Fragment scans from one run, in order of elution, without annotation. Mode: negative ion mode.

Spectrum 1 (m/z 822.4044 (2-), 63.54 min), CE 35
374.2544  53
559.2096  81
580.4456  999
581.1252  151
636.9502  96
684.6109  170
692.4754  382
701.5302  508
724.3802  51
730.9783  49
731.6742  115
733.3284  49
735.7369  84
742.3958  41
762.7211  46
776.7355  49
782.0118  55
791.8041  80
803.9396  126
805.1751  141
813.7544  113
966.6686  67
1015.5930  46
1230.6140  41
1252.6571  83
1269.8644  180
1270.6766  42
1274.9324  271

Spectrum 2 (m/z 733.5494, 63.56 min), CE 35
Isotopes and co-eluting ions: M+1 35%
673.5938  999

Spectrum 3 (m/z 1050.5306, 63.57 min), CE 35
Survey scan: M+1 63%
311.3104  28
374.3083  133
411.9968  38
489.2552  29
542.5790  22
560.3950  34
580.5138  42
596.6796  29
674.5848  122
677.7942  29
715.8107  44
718.9036  25
733.5605  189
790.5354  54
841.3798  135
867.6869  35
876.7798  25
885.4833  170
901.8468  29
918.5233  260
936.9324  25
980.3428  37
988.3328  36
988.9401  40
1026.7766  31
1032.4502  999
1033.3401  88
1033.9752  23

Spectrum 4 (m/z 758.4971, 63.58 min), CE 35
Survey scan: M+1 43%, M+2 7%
255.3108  34
391.4089  106
409.2972  91
415.1668  66
417.3475  35
671.4216  999
690.0687  33
749.1451  39

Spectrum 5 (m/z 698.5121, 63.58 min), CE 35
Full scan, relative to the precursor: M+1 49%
238.0542  26
279.2171  999
282.3121  34
398.1602  63
415.4014  38
417.2802  56
418.3809  79
436.4706  326
532.9318  63
600.2610  29
625.2454  35
628.8867  45
648.3070  27
652.3010  174
680.2017  76

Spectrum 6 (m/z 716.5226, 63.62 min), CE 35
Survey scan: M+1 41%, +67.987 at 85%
253.1889  49
255.3045  432
281.3234  999
434.2962  31
452.2363  183
460.3903  42
478.3238  43

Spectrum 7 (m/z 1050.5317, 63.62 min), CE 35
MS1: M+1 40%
374.2504  134
471.2311  46
489.5851  23
583.5844  50
674.3220  117
715.5004  47
724.5564  26
733.6288  227
785.1128  22
790.3242  59
803.2668  57
804.7838  52
841.6229  65
885.4941  213
918.5652  177
936.4641  35
985.2155  68
988.6174  104
990.5852  23
1004.3494  46
1008.2681  69
1028.6757  61
1032.4387  999
1033.5400  67

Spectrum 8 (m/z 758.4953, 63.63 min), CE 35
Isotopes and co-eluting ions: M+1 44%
255.1149  66
279.2107  27
391.1798  112
409.4672  36
415.4233  49
612.0516  21
670.8958  70
671.5060  999
736.3727  22

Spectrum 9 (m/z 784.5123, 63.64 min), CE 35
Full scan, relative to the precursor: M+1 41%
279.2406  63
282.2350  98
415.3406  41
417.1868  199
435.4332  50
436.3083  22
697.4299  999
698.4639  937
735.5344  20
738.7190  24
751.1863  21

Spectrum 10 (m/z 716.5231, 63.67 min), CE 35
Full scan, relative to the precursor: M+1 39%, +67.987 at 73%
253.2593  47
255.2198  520
281.3320  999
452.2821  197
462.1927  21
463.6920  22
478.5111  37
651.9672  25
676.1009  41
679.8299  21
698.0613  24

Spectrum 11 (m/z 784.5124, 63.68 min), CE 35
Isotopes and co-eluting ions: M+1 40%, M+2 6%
279.2988  41
281.2896  85
413.2935  23
415.3429  58
417.1943  145
419.2755  22
435.4084  48
697.4210  999
716.6708  31
744.1984  38

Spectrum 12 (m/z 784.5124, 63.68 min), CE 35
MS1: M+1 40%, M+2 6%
279.2896  23
281.2607  80
282.3285  26
415.3647  23
417.3275  164
418.4193  74
419.2414  22
435.4673  29
436.3405  24
697.4703  999
698.3983  572
763.0819  43
767.2083  28

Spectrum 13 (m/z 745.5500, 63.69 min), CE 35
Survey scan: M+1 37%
283.3455  44
587.5443  28
685.6756  999
705.2170  38
709.4892  21
727.2191  23

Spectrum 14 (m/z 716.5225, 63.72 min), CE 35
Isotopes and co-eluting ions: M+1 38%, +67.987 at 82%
253.0065  999
283.3348  226
388.0483  119
452.3312  851
474.3580  186
478.2370  177
533.1608  52
584.2330  90
625.9908  152
642.7446  205
651.5812  301
655.1650  53
669.8799  382
670.7800  190
673.4257  290
675.2856  109
679.8110  239
680.4700  174
687.3241  100
692.4460  362
698.3801  264

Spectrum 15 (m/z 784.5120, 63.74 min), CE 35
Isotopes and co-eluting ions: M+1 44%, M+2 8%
279.3397  33
281.3420  55
415.3357  67
417.2356  170
435.2959  44
454.1660  22
688.0434  37
696.9704  251
697.5784  999
743.9055  25
766.3532  26

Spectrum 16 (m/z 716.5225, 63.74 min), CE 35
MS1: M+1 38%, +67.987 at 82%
253.2278  79
255.2537  366
261.1054  21
281.3028  999
283.3522  32
452.4301  104
652.9003  28
677.7236  23
686.8138  27
699.8115  31

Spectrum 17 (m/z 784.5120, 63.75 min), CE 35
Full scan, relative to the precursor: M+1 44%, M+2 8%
281.2863  42
415.1067  25
417.1838  219
419.1617  29
420.6759  24
433.2402  41
435.2866  32
436.3858  60
617.3845  29
623.3116  27
697.4434  999
698.4250  738
717.4968  53
767.1650  104

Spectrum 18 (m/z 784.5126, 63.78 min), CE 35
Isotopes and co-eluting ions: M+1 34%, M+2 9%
415.2100  54
417.1901  104
435.4633  29
696.1541  23
697.4127  999
706.5388  24
740.4994  22

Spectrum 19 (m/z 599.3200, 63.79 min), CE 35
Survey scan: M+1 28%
223.1278  56
241.0937  700
308.3707  43
315.0806  999
356.2668  28
401.3506  66
413.2533  30
419.3289  840
426.7022  73
454.1035  32
483.4232  35
484.4869  77
508.3450  32
509.1529  60
510.1539  27
511.2988  137
520.3257  27
521.4766  60
537.3024  69
552.7245  64
553.6660  126
555.3484  29
563.5626  92
576.7012  24
580.8110  110
581.4359  201
582.1133  29
590.0036  108

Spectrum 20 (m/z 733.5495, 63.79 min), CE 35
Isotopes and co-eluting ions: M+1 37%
673.6375  999
674.5679  766

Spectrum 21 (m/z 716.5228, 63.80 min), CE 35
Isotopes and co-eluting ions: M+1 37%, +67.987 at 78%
253.2038  85
255.3099  429
256.2355  84
281.2574  999
434.3651  34
452.3760  133
478.3657  49
583.3535  30
629.1841  27
671.1095  56
674.5721  47
678.1097  43
686.9962  23

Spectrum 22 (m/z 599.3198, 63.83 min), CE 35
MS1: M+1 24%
222.8834  22
241.0314  339
283.3187  999
309.2294  25
315.1660  353
333.2616  28
409.9343  28
419.3242  237
420.4240  41
451.8665  21
503.0370  29
510.2895  27
526.5605  47
563.9678  48
581.1968  200
581.9225  47
583.0521  23

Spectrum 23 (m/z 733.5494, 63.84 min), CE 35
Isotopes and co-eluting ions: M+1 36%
480.4837  29
673.6494  999
674.6783  854
675.5527  20

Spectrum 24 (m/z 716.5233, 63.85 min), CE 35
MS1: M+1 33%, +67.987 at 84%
253.1327  65
254.0184  20
255.2429  404
256.2822  26
281.3513  999
435.8150  26
452.3730  107
478.4789  54
658.3828  21
677.9562  43
699.3965  32

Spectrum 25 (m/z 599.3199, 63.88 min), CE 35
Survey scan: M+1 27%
223.0545  165
241.0974  647
311.1011  29
313.3041  36
315.0923  999
411.3292  27
419.4156  967
420.2827  43
433.0397  40
471.8910  100
481.8234  32
484.7229  32
507.2690  27
511.1656  176
519.3915  56
525.0737  59
539.1537  37
552.8533  55
555.2696  33
558.8698  74
562.7382  129
564.5491  29
581.1657  245
582.9655  34

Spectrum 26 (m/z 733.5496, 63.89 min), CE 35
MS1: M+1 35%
673.6263  999
674.6693  701

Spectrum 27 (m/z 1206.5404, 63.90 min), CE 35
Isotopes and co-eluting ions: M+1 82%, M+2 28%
1126.4261  52
1144.6060  999
1188.5892  121

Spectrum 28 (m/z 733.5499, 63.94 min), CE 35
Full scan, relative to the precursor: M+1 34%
556.3275  20
673.5946  999

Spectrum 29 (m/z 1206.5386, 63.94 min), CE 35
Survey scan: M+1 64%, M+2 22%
1126.5923  35
1144.5754  999
1188.3867  99

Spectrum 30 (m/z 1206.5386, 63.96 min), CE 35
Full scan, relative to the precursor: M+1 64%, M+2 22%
903.4567  23
1126.6350  41
1127.4933  50
1144.5264  999
1145.5021  818
1188.4409  106
1189.5620  90

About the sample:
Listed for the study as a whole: food metagenome, blank sample
Instrument: LTQ-FT (Thermo Fisher Scientific)
This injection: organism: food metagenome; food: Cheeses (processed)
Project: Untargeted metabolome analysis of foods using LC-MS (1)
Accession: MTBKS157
